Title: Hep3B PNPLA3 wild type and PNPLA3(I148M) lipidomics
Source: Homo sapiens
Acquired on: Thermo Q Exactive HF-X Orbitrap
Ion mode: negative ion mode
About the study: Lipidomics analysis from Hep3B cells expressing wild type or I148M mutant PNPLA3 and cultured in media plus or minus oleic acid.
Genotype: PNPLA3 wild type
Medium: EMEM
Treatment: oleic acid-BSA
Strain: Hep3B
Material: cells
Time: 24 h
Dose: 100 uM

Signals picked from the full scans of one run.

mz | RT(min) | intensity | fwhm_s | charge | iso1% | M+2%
1432.025 | 20.34 | 9.5e4 | 14 | 1 | 91 | -
1459.043 | 20.34 | 6.4e4 | 15 | 1 | 44 | -
371.901 | 20.34 | 5.2e4 | 24 | - | - | -
457.388 | 20.34 | 4.9e4 | 22 | - | - | -
240.928 | 20.34 | 4.6e4 | 19 | - | - | -
378.918 | 20.36 | 3.4e5 | 22 | - | - | -
333.938 | 20.36 | 8.3e4 | 18 | - | - | -
396.968 | 20.36 | 5.1e4 | 14 | - | - | -
298.957 | 20.36 | 4.8e4 | 22 | - | - | -
296.892 | 20.36 | 4.5e4 | 20 | - | - | -
555.499 | 20.37 | 2.4e5 | 22 | 1 | 44 | -
956.865 | 20.37 | 1.3e5 | 5 | 1 | 51 | -
953.781 | 20.37 | 1.0e5 | 5 | 1 | 76 | -
930.850 | 20.37 | 8.6e4 | 5 | 1 | 75 | -
612.564 | 20.37 | 8.0e4 | 22 | - | - | -
407.169 | 20.37 | 6.9e4 | 21 | - | - | -
464.955 | 20.37 | 6.0e4 | 19 | - | - | -
650.654 | 20.37 | 5.9e4 | 22 | - | - | -
308.916 | 20.37 | 5.9e4 | 18 | - | - | -
667.624 | 20.37 | 5.8e4 | 9 | - | - | -
326.187 | 20.37 | 5.0e4 | 10 | - | - | -
371.045 | 20.37 | 5.0e4 | 22 | - | - | -
285.031 | 20.37 | 4.2e4 | 9 | - | - | -
372.901 | 20.37 | 4.2e4 | 22 | - | - | -
232.914 | 20.37 | 4.2e4 | 19 | - | - | -
527.467 | 20.39 | 3.2e5 | 22 | 1 | 41 | 8
446.906 | 20.39 | 1.9e5 | 19 | - | - | -
400.909 | 20.39 | 1.5e5 | 20 | - | - | -
402.985 | 20.39 | 1.5e5 | 21 | - | - | -
514.893 | 20.39 | 1.1e5 | 8 | - | - | -
656.885 | 20.39 | 9.7e4 | 5 | - | - | -
430.929 | 20.39 | 6.8e4 | 7 | - | - | -
581.528 | 20.39 | 6.3e4 | 16 | - | - | -
231.985 | 20.39 | 4.9e4 | 19 | - | - | -
387.102 | 20.39 | 4.7e4 | 22 | - | - | -
1434.031 | 20.39 | 4.5e4 | 10 | - | - | -
396.891 | 20.39 | 4.3e4 | 22 | - | - | -
477.161 | 20.40 | 1.7e5 | 22 | - | - | -
236.930 | 20.40 | 1.1e5 | 22 | - | - | -
813.598 | 20.40 | 1.0e5 | 21 | - | - | -
248.984 | 20.40 | 8.8e4 | 25 | - | - | -
468.896 | 20.40 | 8.6e4 | 18 | - | - | -
214.374 | 20.40 | 8.0e4 | 15 | - | - | -
588.897 | 20.40 | 7.8e4 | 6 | - | - | -
265.951 | 20.40 | 6.5e4 | 18 | - | - | -
202.939 | 20.40 | 5.7e4 | 10 | - | - | -
248.713 | 20.40 | 5.5e4 | 19 | - | - | -
471.404 | 20.40 | 4.7e4 | 21 | - | - | -
668.627 | 20.40 | 4.4e4 | 15 | - | - | -
248.975 | 20.42 | 2.2e5 | 14 | - | - | -
248.885 | 20.42 | 1.9e5 | 9 | - | - | -
608.607 | 20.42 | 7.4e4 | 13 | - | - | -
357.011 | 20.42 | 6.2e4 | 24 | - | - | -
566.560 | 20.42 | 5.1e4 | 20 | - | - | -
248.980 | 20.43 | 1.2e5 | 13 | - | - | -
473.283 | 20.43 | 4.8e4 | 20 | - | - | -
553.502 | 20.43 | 4.4e4 | 11 | - | - | -
915.767 | 20.45 | 1.7e5 | 4 | 1 | 55 | -
248.936 | 20.45 | 8.1e4 | 22 | - | - | -
356.144 | 20.45 | 4.8e4 | 22 | - | - | -
727.600 | 20.45 | 4.2e4 | 22 | - | - | -
889.751 | 20.46 | 1.0e5 | 4 | 1 | 49 | -
980.799 | 20.46 | 7.5e4 | 4 | - | - | -
303.914 | 20.46 | 5.1e4 | 22 | - | - | -
248.948 | 20.48 | 2.3e5 | 22 | - | - | -
664.669 | 20.48 | 4.4e4 | 21 | - | - | -
541.483 | 20.49 | 7.2e4 | 21 | 1 | 42 | -
797.603 | 20.49 | 6.6e4 | 19 | - | - | -
218.878 | 20.49 | 6.5e4 | 23 | - | - | -
904.835 | 20.49 | 4.8e4 | 6 | - | - | -
385.939 | 20.51 | 2.7e5 | 20 | - | - | -
249.032 | 20.51 | 2.6e5 | 22 | - | - | -
267.010 | 20.51 | 1.7e5 | 23 | - | - | -
306.919 | 20.51 | 1.7e5 | 20 | - | - | -
362.941 | 20.51 | 1.4e5 | 37 | - | - | -
442.894 | 20.51 | 8.6e4 | 11 | - | - | -
622.622 | 20.51 | 7.4e4 | 26 | - | - | -
695.654 | 20.51 | 6.8e4 | 13 | - | - | -
483.164 | 20.51 | 6.2e4 | 23 | - | - | -
394.892 | 20.51 | 5.9e4 | 19 | - | - | -
241.996 | 20.51 | 5.0e4 | 23 | - | - | -
510.881 | 20.51 | 4.4e4 | 8 | - | - | -
472.917 | 20.51 | 4.3e4 | 11 | - | - | -
224.999 | 20.51 | 4.2e4 | 16 | - | - | -
504.936 | 20.52 | 2.3e5 | 9 | - | - | -
286.027 | 20.52 | 2.1e5 | 21 | - | - | -
250.108 | 20.52 | 1.4e5 | 18 | - | - | -
247.820 | 20.52 | 1.2e5 | 18 | - | - | -
731.623 | 20.52 | 1.0e5 | 22 | - | - | -
430.069 | 20.52 | 8.4e4 | 22 | - | - | -
204.940 | 20.52 | 6.4e4 | 21 | - | - | -
367.961 | 20.52 | 5.2e4 | 9 | - | - | -
443.062 | 20.52 | 4.5e4 | 5 | - | - | -
1007.896 | 20.52 | 4.3e4 | 8 | - | - | -
328.980 | 20.52 | 4.2e4 | 20 | - | - | -
583.530 | 20.54 | 1.8e5 | 22 | 1 | 53 | -
609.558 | 20.54 | 6.5e4 | 22 | - | - | -
569.514 | 20.54 | 5.0e4 | 22 | - | - | -
373.049 | 20.54 | 4.5e4 | 21 | - | - | -
248.945 | 20.55 | 3.1e5 | 22 | - | - | -
1005.813 | 20.55 | 2.6e5 | 5 | 1 | 68 | 36
238.932 | 20.55 | 1.6e5 | 21 | - | - | -
611.562 | 20.55 | 1.3e5 | 21 | - | - | -
248.969 | 20.55 | 1.3e5 | 8 | - | - | -
248.940 | 20.55 | 1.0e5 | 23 | - | - | -
485.165 | 20.55 | 8.3e4 | 21 | - | - | -
359.071 | 20.55 | 8.0e4 | 23 | - | - | -
485.420 | 20.55 | 7.9e4 | 22 | - | - | -
713.620 | 20.55 | 7.7e4 | 20 | 1 | 52 | 58
234.929 | 20.55 | 6.3e4 | 21 | - | - | -
499.435 | 20.57 | 2.2e5 | 22 | 1 | 42 | -
202.928 | 20.57 | 2.0e5 | 22 | - | - | -
204.970 | 20.57 | 1.9e5 | 22 | - | - | -
639.592 | 20.57 | 1.1e5 | 21 | 1 | 48 | -
248.993 | 20.57 | 8.8e4 | 10 | - | - | -
636.638 | 20.57 | 5.8e4 | 28 | - | - | -
814.600 | 20.57 | 5.6e4 | 9 | - | - | -
426.404 | 20.57 | 5.2e4 | 23 | - | - | -
297.059 | 20.57 | 4.8e4 | 21 | - | - | -
587.471 | 20.57 | 4.3e4 | 18 | - | - | -
481.162 | 20.58 | 3.7e5 | 23 | - | - | -
621.619 | 20.58 | 1.5e5 | 27 | - | - | -
979.797 | 20.58 | 1.2e5 | 7 | 1 | 73 | -
956.864 | 20.58 | 1.0e5 | 6 | 1 | 69 | -
735.582 | 20.58 | 9.9e4 | 11 | 1 | 62 | -
513.451 | 20.58 | 8.1e4 | 22 | 1 | 44 | -
248.886 | 20.60 | 2.3e5 | 8 | - | - | -
334.997 | 20.60 | 1.7e5 | 21 | - | - | -
536.884 | 20.60 | 1.6e5 | 19 | - | - | -
332.922 | 20.60 | 1.5e5 | 21 | - | - | -
274.977 | 20.60 | 1.4e5 | 10 | - | - | -
374.907 | 20.60 | 1.3e5 | 10 | - | - | -
478.163 | 20.60 | 1.2e5 | 22 | - | - | -
348.954 | 20.60 | 1.2e5 | 21 | - | - | -
470.972 | 20.60 | 1.0e5 | 19 | - | - | -
538.959 | 20.60 | 8.4e4 | 9 | - | - | -
436.949 | 20.60 | 7.6e4 | 20 | - | - | -
386.940 | 20.60 | 7.4e4 | 9 | - | - | -
221.878 | 20.60 | 6.1e4 | 21 | - | - | -
435.894 | 20.60 | 4.9e4 | 22 | - | - | -
383.353 | 20.60 | 4.8e4 | 21 | - | - | -
762.603 | 20.60 | 4.8e4 | 19 | - | - | -
1012.875 | 20.60 | 4.6e4 | 10 | - | - | -
958.880 | 20.61 | 2.2e5 | 4 | 1 | 70 | -
249.037 | 20.61 | 7.6e4 | 4 | - | - | -
702.587 | 20.61 | 6.7e4 | 21 | - | - | -
230.931 | 20.61 | 6.4e4 | 22 | - | - | -
932.863 | 20.61 | 6.3e4 | 7 | - | - | -
239.092 | 20.63 | 8.3e4 | 104 | - | - | -
953.781 | 20.65 | 2.6e5 | 5 | 1 | 61 | -
919.753 | 20.67 | 8.4e4 | 5 | 1 | 62 | 48
1814.560 | 20.67 | 6.3e4 | 4 | 1 | 117 | 65
217.000 | 20.70 | 4.3e4 | 10 | - | - | -
225.007 | 20.75 | 1.1e5 | 12 | - | - | -
242.176 | 20.75 | 6.8e4 | 47 | - | - | -
893.738 | 20.75 | 6.6e4 | 5 | 1 | 47 | 32
955.797 | 20.76 | 3.4e5 | 5 | 1 | 61 | 21
215.005 | 20.77 | 8.0e4 | 12 | - | - | -
852.738 | 20.77 | 5.8e4 | 4 | - | - | -
429.151 | 20.79 | 7.3e4 | 5 | - | - | -
356.144 | 20.81 | 4.7e4 | 10 | - | - | -
250.964 | 20.82 | 3.4e5 | 20 | - | - | -
248.948 | 20.82 | 2.4e5 | 20 | - | - | -
248.890 | 20.82 | 2.1e5 | 21 | - | - | -
248.975 | 20.82 | 2.0e5 | 5 | - | - | -
204.970 | 20.82 | 1.8e5 | 20 | - | - | -
248.940 | 20.82 | 1.2e5 | 15 | - | - | -
250.109 | 20.82 | 1.1e5 | 17 | - | - | -
248.984 | 20.82 | 1.0e5 | 11 | - | - | -
514.454 | 20.82 | 5.0e4 | 21 | - | - | -
394.892 | 20.82 | 4.8e4 | 12 | - | - | -
265.148 | 20.82 | 4.6e4 | 9 | - | - | -
248.714 | 20.82 | 4.2e4 | 12 | - | - | -
332.922 | 20.84 | 1.5e5 | 15 | - | - | -
240.928 | 20.84 | 4.8e4 | 17 | - | - | -
238.931 | 20.85 | 1.7e5 | 18 | - | - | -
635.635 | 20.85 | 1.2e5 | 23 | - | - | -
514.893 | 20.85 | 1.1e5 | 16 | - | - | -
667.623 | 20.85 | 6.6e4 | 19 | - | - | -
272.019 | 20.85 | 6.0e4 | 9 | - | - | -
328.980 | 20.85 | 4.9e4 | 17 | - | - | -
378.918 | 20.86 | 2.9e5 | 20 | - | - | -
400.909 | 20.86 | 1.7e5 | 18 | - | - | -
247.820 | 20.86 | 1.0e5 | 16 | - | - | -
430.069 | 20.86 | 9.8e4 | 19 | - | - | -
348.954 | 20.86 | 9.0e4 | 20 | - | - | -
214.373 | 20.86 | 8.8e4 | 5 | - | - | -
435.894 | 20.86 | 4.9e4 | 18 | - | - | -
285.032 | 20.86 | 4.9e4 | 20 | - | - | -
248.993 | 20.88 | 7.2e4 | 14 | - | - | -
386.940 | 20.88 | 7.1e4 | 18 | - | - | -
649.650 | 20.89 | 1.1e5 | 38 | 1 | 48 | -
943.797 | 20.89 | 7.8e4 | 3 | - | - | -
702.587 | 20.89 | 6.6e4 | 20 | - | - | -
1007.829 | 20.89 | 6.0e4 | 5 | 1 | 81 | -
357.011 | 20.89 | 5.3e4 | 20 | - | - | -
265.938 | 20.89 | 4.8e4 | 21 | - | - | -
981.812 | 20.89 | 4.7e4 | 11 | - | - | -
266.932 | 20.91 | 5.8e4 | 14 | - | - | -
460.119 | 20.91 | 4.8e4 | 15 | - | - | -
286.027 | 20.92 | 2.0e5 | 20 | - | - | -
932.866 | 20.92 | 6.1e4 | 5 | - | - | -
506.982 | 20.92 | 4.9e4 | 15 | - | - | -
310.931 | 20.94 | 3.4e5 | 21 | - | - | -
204.940 | 20.94 | 8.9e4 | 19 | - | - | -
457.388 | 20.94 | 6.0e4 | 20 | - | - | -
917.781 | 20.94 | 5.6e4 | 5 | 1 | 82 | -
304.914 | 20.94 | 5.5e4 | 19 | - | - | -
1011.871 | 20.94 | 5.5e4 | 20 | - | - | -
946.880 | 20.94 | 5.0e4 | 4 | - | - | -
396.968 | 20.94 | 4.8e4 | 14 | - | - | -
392.956 | 20.94 | 4.4e4 | 14 | - | - | -
446.906 | 20.95 | 2.0e5 | 18 | - | - | -
306.919 | 20.95 | 1.9e5 | 17 | - | - | -
300.975 | 20.95 | 1.8e5 | 254 | - | - | -
468.896 | 20.95 | 1.0e5 | 17 | - | - | -
485.420 | 20.95 | 9.0e4 | 21 | - | - | -
214.369 | 20.95 | 7.1e4 | 18 | - | - | -
541.483 | 20.95 | 6.8e4 | 20 | 1 | 57 | -
202.939 | 20.95 | 6.5e4 | 18 | - | - | -
430.928 | 20.95 | 6.4e4 | 20 | - | - | -
231.985 | 20.95 | 5.6e4 | 14 | - | - | -
407.169 | 20.95 | 5.5e4 | 20 | - | - | -
538.528 | 20.95 | 5.4e4 | 15 | - | - | -
524.513 | 20.95 | 4.8e4 | 21 | - | - | -
265.951 | 20.95 | 4.8e4 | 17 | - | - | -
583.530 | 20.97 | 1.8e5 | 18 | - | - | -
334.997 | 20.97 | 1.8e5 | 19 | - | - | -
333.938 | 20.97 | 8.3e4 | 17 | - | - | -
308.916 | 20.97 | 6.5e4 | 13 | - | - | -
536.884 | 20.98 | 1.9e5 | 17 | - | - | -
640.595 | 20.98 | 5.8e4 | 13 | - | - | -
227.092 | 20.98 | 5.5e4 | 24 | - | - | -
368.889 | 20.98 | 5.2e4 | 16 | - | - | -
280.898 | 20.98 | 4.6e4 | 11 | - | - | -
324.968 | 20.98 | 4.6e4 | 11 | - | - | -
402.985 | 21.00 | 1.6e5 | 19 | - | - | -
538.959 | 21.00 | 1.2e5 | 12 | - | - | -
374.906 | 21.00 | 1.2e5 | 17 | - | - | -
470.972 | 21.00 | 1.1e5 | 17 | - | - | -
234.929 | 21.00 | 6.9e4 | 18 | - | - | -
376.903 | 21.00 | 6.6e4 | 11 | - | - | -
401.925 | 21.00 | 6.5e4 | 10 | - | - | -
367.961 | 21.00 | 6.3e4 | 16 | - | - | -
296.892 | 21.00 | 5.3e4 | 14 | - | - | -
664.670 | 21.00 | 4.9e4 | 18 | - | - | -
469.913 | 21.00 | 4.9e4 | 8 | - | - | -
552.544 | 21.00 | 4.7e4 | 20 | - | - | -
555.498 | 21.01 | 2.5e5 | 20 | 1 | 44 | -
735.582 | 21.01 | 1.5e5 | 17 | 1 | 61 | -
249.028 | 21.01 | 1.0e5 | 6 | - | - | -
513.451 | 21.01 | 8.6e4 | 20 | - | - | -
793.630 | 21.01 | 8.0e4 | 7 | - | - | -
578.869 | 21.01 | 7.5e4 | 5 | - | - | -
410.951 | 21.01 | 5.8e4 | 13 | - | - | -
512.878 | 21.01 | 4.9e4 | 5 | - | - | -
436.877 | 21.01 | 4.4e4 | 13 | - | - | -
556.880 | 21.01 | 4.3e4 | 12 | - | - | -
527.467 | 21.03 | 3.5e5 | 20 | 1 | 41 | -
274.976 | 21.03 | 2.0e5 | 16 | - | - | -
588.898 | 21.03 | 1.8e5 | 6 | - | - | -
656.885 | 21.03 | 1.7e5 | 9 | - | - | -
958.881 | 21.03 | 1.5e5 | 5 | 1 | 64 | -
611.562 | 21.03 | 1.5e5 | 19 | 1 | 40 | -
731.623 | 21.03 | 1.2e5 | 17 | - | - | -
436.949 | 21.03 | 1.0e5 | 17 | - | - | -
762.601 | 21.03 | 8.0e4 | 7 | - | - | -
510.881 | 21.03 | 7.5e4 | 8 | - | - | -
710.650 | 21.03 | 7.0e4 | 20 | - | - | -
606.947 | 21.03 | 6.8e4 | 10 | - | - | -
473.282 | 21.03 | 6.1e4 | 9 | 1 | 33 | -
859.587 | 21.03 | 5.9e4 | 5 | 1 | 66 | -
572.925 | 21.03 | 5.5e4 | 7 | - | - | -
715.613 | 21.03 | 5.4e4 | 10 | - | - | -
273.980 | 21.03 | 4.9e4 | 14 | - | - | -
640.912 | 21.03 | 4.9e4 | 5 | - | - | -
462.323 | 21.03 | 4.4e4 | 9 | - | - | -
504.936 | 21.04 | 2.9e5 | 10 | 1 | 14 | -
813.598 | 21.04 | 2.4e5 | 6 | 1 | 50 | 14
701.584 | 21.04 | 1.4e5 | 19 | - | - | -
797.602 | 21.04 | 1.1e5 | 6 | 1 | 74 | -
639.593 | 21.04 | 1.0e5 | 16 | - | - | -
442.894 | 21.04 | 9.6e4 | 18 | - | - | -
581.528 | 21.04 | 7.3e4 | 19 | - | - | -
713.620 | 21.04 | 7.0e4 | 14 | - | - | -
727.600 | 21.04 | 5.9e4 | 19 | - | - | -
727.648 | 21.04 | 5.8e4 | 21 | - | - | -
724.873 | 21.04 | 5.5e4 | 5 | - | - | -
695.655 | 21.04 | 5.5e4 | 19 | 1 | 62 | -
744.598 | 21.04 | 4.7e4 | 18 | - | - | -
584.533 | 21.06 | 9.6e4 | 19 | - | - | -
609.558 | 21.06 | 7.8e4 | 15 | - | - | -
582.880 | 21.06 | 7.0e4 | 14 | - | - | -
604.872 | 21.06 | 6.4e4 | 8 | - | - | -
719.586 | 21.06 | 5.0e4 | 13 | - | - | -
248.936 | 21.07 | 1.0e5 | 4 | - | - | -
248.714 | 21.07 | 4.4e4 | 5 | - | - | -
249.036 | 21.09 | 1.1e5 | 9 | - | - | -
947.784 | 21.10 | 7.1e4 | 5 | 1 | 82 | 75
268.954 | 21.10 | 4.2e4 | 12 | - | - | -
225.007 | 21.12 | 1.1e5 | 11 | - | - | -
932.864 | 21.12 | 7.5e4 | 5 | 1 | 77 | -
257.052 | 21.13 | 5.7e4 | 8 | - | - | -
217.000 | 21.13 | 4.4e4 | 9 | - | - | -
336.942 | 21.15 | 9.7e4 | 12 | - | - | -
960.895 | 21.16 | 8.7e4 | 4 | 1 | 74 | -
983.829 | 21.16 | 8.4e4 | 8 | 1 | 73 | -
404.929 | 21.18 | 9.3e4 | 14 | 1 | 23 | -
215.005 | 21.18 | 6.4e4 | 11 | - | - | -
921.769 | 21.18 | 4.7e4 | 7 | 1 | 89 | 55
299.026 | 21.19 | 4.6e4 | 11 | - | - | -
879.766 | 21.24 | 7.5e4 | 4 | 1 | 64 | -
429.151 | 21.24 | 6.3e4 | 10 | - | - | -
303.914 | 21.24 | 4.6e4 | 7 | - | - | -
248.980 | 21.25 | 9.6e4 | 12 | - | - | -
248.988 | 21.25 | 7.1e4 | 7 | - | - | -
248.936 | 21.25 | 6.8e4 | 5 | - | - | -
387.102 | 21.25 | 4.7e4 | 9 | - | - | -
378.918 | 21.27 | 2.4e5 | 12 | - | - | -
332.922 | 21.27 | 1.4e5 | 9 | - | - | -
249.028 | 21.27 | 1.1e5 | 8 | - | - | -
407.169 | 21.27 | 6.6e4 | 29 | - | - | -
446.906 | 21.28 | 1.7e5 | 10 | - | - | -
308.916 | 21.28 | 7.3e4 | 8 | - | - | -
240.928 | 21.28 | 4.8e4 | 12 | - | - | -
368.890 | 21.28 | 4.2e4 | 17 | - | - | -
374.907 | 21.30 | 1.5e5 | 12 | - | - | -
248.892 | 21.30 | 1.3e5 | 10 | - | - | -
224.880 | 21.30 | 7.4e4 | 11 | - | - | -
604.872 | 21.30 | 6.9e4 | 14 | - | - | -
218.878 | 21.30 | 6.0e4 | 11 | - | - | -
401.925 | 21.30 | 5.7e4 | 17 | - | - | -
588.898 | 21.31 | 1.9e5 | 16 | - | - | -
514.893 | 21.31 | 1.0e5 | 11 | - | - | -
606.947 | 21.31 | 7.2e4 | 15 | - | - | -
241.996 | 21.31 | 6.8e4 | 16 | - | - | -
248.931 | 21.31 | 6.0e4 | 12 | - | - | -
230.931 | 21.31 | 6.0e4 | 19 | - | - | -
538.960 | 21.33 | 1.4e5 | 16 | - | - | -
442.894 | 21.33 | 1.3e5 | 16 | - | - | -
510.881 | 21.33 | 8.5e4 | 15 | - | - | -
578.869 | 21.33 | 7.2e4 | 14 | - | - | -
376.904 | 21.33 | 5.9e4 | 12 | - | - | -
458.868 | 21.33 | 4.4e4 | 9 | - | - | -
234.929 | 21.34 | 7.2e4 | 30 | - | - | -
202.939 | 21.34 | 6.3e4 | 29 | - | - | -
714.844 | 21.34 | 4.3e4 | 11 | - | - | -
582.880 | 21.36 | 6.4e4 | 15 | - | - | -
556.881 | 21.36 | 5.2e4 | 16 | - | - | -
532.942 | 21.36 | 4.5e4 | 15 | - | - | -
674.935 | 21.37 | 6.6e4 | 13 | - | - | -
715.614 | 21.37 | 5.9e4 | 16 | - | - | -
572.924 | 21.37 | 5.9e4 | 15 | - | - | -
469.913 | 21.37 | 5.4e4 | 15 | - | - | -
457.388 | 21.38 | 6.4e4 | 25 | - | - | -
352.988 | 21.38 | 5.5e4 | 9 | - | - | -
273.980 | 21.38 | 4.7e4 | 12 | - | - | -
640.595 | 21.38 | 4.5e4 | 24 | - | - | -
504.937 | 21.40 | 2.9e5 | 13 | - | - | -
656.885 | 21.40 | 2.0e5 | 14 | 1 | 12 | -
583.531 | 21.40 | 2.0e5 | 28 | - | - | -
528.470 | 21.40 | 1.4e5 | 30 | - | - | -
611.562 | 21.40 | 1.3e5 | 29 | 1 | 46 | -
410.951 | 21.41 | 6.0e4 | 7 | - | - | -
444.891 | 21.41 | 4.6e4 | 11 | - | - | -
553.502 | 21.41 | 4.4e4 | 11 | - | - | -
555.499 | 21.43 | 2.6e5 | 30 | - | - | -
797.603 | 21.43 | 1.8e5 | 11 | 1 | 62 | 19
793.629 | 21.43 | 1.1e5 | 11 | 1 | 51 | -
473.282 | 21.43 | 4.6e4 | 28 | - | - | -
762.602 | 21.44 | 9.7e4 | 13 | 1 | 61 | -
859.587 | 21.44 | 9.1e4 | 8 | 1 | 65 | -
773.642 | 21.44 | 4.8e4 | 16 | - | - | -
203.941 | 21.44 | 4.2e4 | 30 | - | - | -
813.598 | 21.46 | 3.3e5 | 11 | 1 | 54 | 16
735.582 | 21.46 | 2.0e5 | 15 | 1 | 49 | 43
792.860 | 21.46 | 4.2e4 | 11 | - | - | -
294.950 | 21.47 | 2.3e5 | 18 | 1 | 11 | -
667.625 | 21.47 | 6.8e4 | 18 | - | - | -
724.873 | 21.47 | 6.8e4 | 12 | - | - | -
719.586 | 21.47 | 6.3e4 | 15 | 1 | 52 | -
672.860 | 21.47 | 5.7e4 | 11 | - | - | -
326.188 | 21.47 | 5.6e4 | 5 | - | - | -
640.911 | 21.47 | 4.3e4 | 11 | - | - | -
249.036 | 21.49 | 1.2e5 | 5 | - | - | -
296.893 | 21.49 | 8.3e4 | 4 | - | - | -
271.228 | 21.49 | 4.8e4 | 106 | - | - | -
761.605 | 21.49 | 4.3e4 | 19 | - | - | -
214.368 | 21.50 | 6.1e4 | 12 | - | - | -
569.515 | 21.50 | 5.7e4 | 29 | - | - | -
985.844 | 21.53 | 2.5e5 | 5 | 1 | 68 | 22
267.010 | 21.53 | 1.9e5 | 18 | - | - | -
359.071 | 21.53 | 8.8e4 | 14 | - | - | -
362.941 | 21.53 | 8.6e4 | 32 | - | - | -
960.896 | 21.53 | 7.9e4 | 4 | - | - | -
429.151 | 21.53 | 5.0e4 | 8 | - | - | -
373.050 | 21.53 | 4.3e4 | 17 | - | - | -
379.156 | 21.53 | 4.2e4 | 17 | - | - | -
976.819 | 21.55 | 5.0e4 | 5 | - | - | -
959.829 | 21.56 | 1.7e5 | 5 | 1 | 64 | -
